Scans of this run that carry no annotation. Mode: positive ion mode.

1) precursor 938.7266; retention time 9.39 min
Tall [33-100%]:
938.7225
Medium [8-33%]:
903.7432 593.4484 577.5183
Short [0-8%]:
935.7535 921.7476 921.6801 920.7653 651.5285 647.4993 641.4501 639.4985 623.5027 619.4630 603.5193 601.5196 591.4933 575.5060

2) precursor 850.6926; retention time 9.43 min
Tall [33-100%]:
850.6858
Medium [8-33%]:
832.7503 815.6646 522.5239
Short [0-8%]:
833.6656 799.6238 785.6074 725.3377 649.5163 623.4976 595.4774 540.5367 531.4510 505.4276 503.4152 311.2383 295.0676 184.0748

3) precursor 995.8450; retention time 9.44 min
Tall [33-100%]:
995.8473
Medium [8-33%]:
184.0742
Short [0-8%]:
935.6271 913.6727 893.6159 845.5632 713.5902 196.0420 195.0368

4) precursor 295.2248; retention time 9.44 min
Tall [33-100%]:
237.0829 195.0362 116.9671
Medium [8-33%]:
277.2149

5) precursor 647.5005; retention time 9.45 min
Tall [33-100%]:
647.5018
Short [0-8%]:
383.3242 361.2730 263.2402 145.1003 109.1002 67.0627

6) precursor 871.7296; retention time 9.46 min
Tall [33-100%]:
871.7299
Medium [8-33%]:
615.4953 589.4794 577.5189
Short [0-8%]:
854.6947 616.5065 561.4818 560.4780 559.4905 559.4680 547.4894 277.2176 195.0360

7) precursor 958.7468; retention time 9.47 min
Tall [33-100%]:
958.7457
Medium [8-33%]:
941.7200 649.5202 647.4990
Short [0-8%]:
955.7292 923.7145 764.5751 671.5045 661.4826 649.4296 643.4796 637.4766 623.5020 613.5103 613.4783 599.5054

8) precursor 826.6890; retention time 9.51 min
Tall [33-100%]:
826.6867
Medium [8-33%]:
809.6637 625.5183 571.4683 540.5352 522.5249 505.4221
Short [0-8%]:
819.6618 808.7669 808.5946 597.4808 573.4844 569.4526 559.4635 527.4155 504.5112 339.2941 184.0727

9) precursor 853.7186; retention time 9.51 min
Tall [33-100%]:
598.4903 597.4884
Medium [8-33%]:
836.6785 600.5059 558.4566 556.4451 555.4383 534.4637 533.4595
Short [0-8%]:
836.7188 818.6794 599.5089 596.4915 595.4772 559.4685 557.4609 531.4407

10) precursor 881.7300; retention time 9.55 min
Tall [33-100%]:
881.7281
Medium [8-33%]:
687.5667
Short [0-8%]:
869.7355 869.6460 864.6966 821.6064 796.6531 792.5435 791.5312 773.5475 761.5043 687.6179 608.4273 553.4254 217.0179 184.0729 59.0675 59.0622

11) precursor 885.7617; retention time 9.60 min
Tall [33-100%]:
868.7117 578.5174 576.5049 575.5001 574.4919 573.4875
Medium [8-33%]:
845.6813 605.4637 600.5046 599.4993 577.5145 575.5249 572.4645 550.4911 337.2749 184.0735
Short [0-8%]:
612.4744 600.5259

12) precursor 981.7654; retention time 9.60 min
Tall [33-100%]:
981.7633
Medium [8-33%]:
964.7160 921.7188 787.6056
Short [0-8%]:
964.2283 923.7079 921.6891 896.6974 896.6702 786.5891 477.4175 430.1001 429.0893 355.0731 281.0545 195.0411 184.0730 59.0639

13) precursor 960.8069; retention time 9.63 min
Tall [33-100%]:
649.5182
Medium [8-33%]:
943.7383 615.4958
Short [0-8%]:
647.5042 625.5176

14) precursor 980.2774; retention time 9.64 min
Tall [33-100%]:
980.2802
Medium [8-33%]:
503.1100 429.0887
Short [0-8%]:
963.2382 947.2154 786.6060 649.5532 649.5159 415.0404 355.0705 341.0184 295.1024 281.0533 267.0019 221.0828 147.0680

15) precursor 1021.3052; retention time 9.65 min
Tall [33-100%]:
1021.2988
Short [0-8%]:
827.4019 59.0652

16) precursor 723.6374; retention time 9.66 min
Tall [33-100%]:
723.6272
Medium [8-33%]:
663.4487
Short [0-8%]:
721.3276 706.5155 663.4860 607.3839 591.3783 453.2367 309.0479 59.0653

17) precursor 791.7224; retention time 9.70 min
Tall [33-100%]:
576.5044
Medium [8-33%]:
604.5372 578.5197 575.5011 550.4894 518.4273 517.4224 494.4289 493.4233 492.4110 491.4121
Short [0-8%]:
774.6691 549.4844 548.4756 546.4644 522.4551 520.4443 519.4432

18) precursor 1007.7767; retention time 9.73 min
Tall [33-100%]:
1007.7843
Medium [8-33%]:
949.7136 947.7138 922.7043
Short [0-8%]:
947.6926 947.6585 922.7585 813.7252 813.6798 813.6085 623.4924 572.4846 195.0478 184.0695 59.0635

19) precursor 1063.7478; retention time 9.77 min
Tall [33-100%]:
195.0357
Short [0-8%]:
1003.6430 184.0772 116.9673

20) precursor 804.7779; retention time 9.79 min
Tall [33-100%]:
804.7761 522.5220
Medium [8-33%]:
786.7662 547.4716 540.5337
Short [0-8%]:
744.6242 603.5295 589.5187 575.5015 561.4870 545.4525 533.4556 531.4399 509.4544 507.4372 505.4238 504.5143 284.2958

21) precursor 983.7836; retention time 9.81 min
Tall [33-100%]:
983.7785
Medium [8-33%]:
947.7067 925.7123 923.7104 898.7010
Short [0-8%]:
947.7421 925.7635 901.7227 901.7057 898.6310 789.6283 665.4413 602.5217 596.4724 468.3830 59.0652

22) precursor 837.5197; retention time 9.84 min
Tall [33-100%]:
837.5131
Medium [8-33%]:
559.4677
Short [0-8%]:
812.8252 551.5028 550.5790 550.5610 550.4863 548.5363 463.5066 284.2926 184.0736

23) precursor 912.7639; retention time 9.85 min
Tall [33-100%]:
912.7613 601.5171 577.5179
Medium [8-33%]:
899.7020 895.7331 603.5327
Short [0-8%]:
639.4986 625.5175 615.4959 613.4823 599.5026 575.5029

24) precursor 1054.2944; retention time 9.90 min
Tall [33-100%]:
1054.2911 973.7214
Medium [8-33%]:
503.1086 355.0709 281.0500
Short [0-8%]:
1050.9403 671.5084 645.4821 429.1053 429.0885 341.0183 221.0839 184.0742

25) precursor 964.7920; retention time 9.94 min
Tall [33-100%]:
964.7892
Medium [8-33%]:
949.7255 947.7661 653.5484 603.5317 575.5036
Short [0-8%]:
947.8073 665.5166 651.5297 649.5164 645.4922 629.5513 625.5247 615.5025 601.5187 339.2866

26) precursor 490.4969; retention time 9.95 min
Tall [33-100%]:
490.4970 252.2706
Medium [8-33%]:
195.0374
Short [0-8%]:
95.0864

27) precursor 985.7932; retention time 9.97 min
Tall [33-100%]:
985.7861 900.7131
Medium [8-33%]:
927.7308 925.7244 625.5189
Short [0-8%]:
671.5011 651.5314 649.5151 599.5119 59.0628

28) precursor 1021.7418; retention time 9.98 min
Tall [33-100%]:
1021.7316 195.0358
Medium [8-33%]:
876.7074 699.5500 676.5426 675.5250 674.5178
Short [0-8%]:
1004.7753 925.7371 875.7106 700.5381 673.5348 648.5095 168.9889 116.9678

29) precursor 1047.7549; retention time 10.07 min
Tall [33-100%]:
1047.7562 195.0361
Short [0-8%]:
920.7612 116.9693

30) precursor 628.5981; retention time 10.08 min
Tall [33-100%]:
628.6000
Medium [8-33%]:
610.5935 264.2693 262.2535
Short [0-8%]:
598.5912 282.2734 280.2632 250.2544

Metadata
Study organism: Homo sapiens/Rattus norvegicus
Method: QTOF positive mode
Data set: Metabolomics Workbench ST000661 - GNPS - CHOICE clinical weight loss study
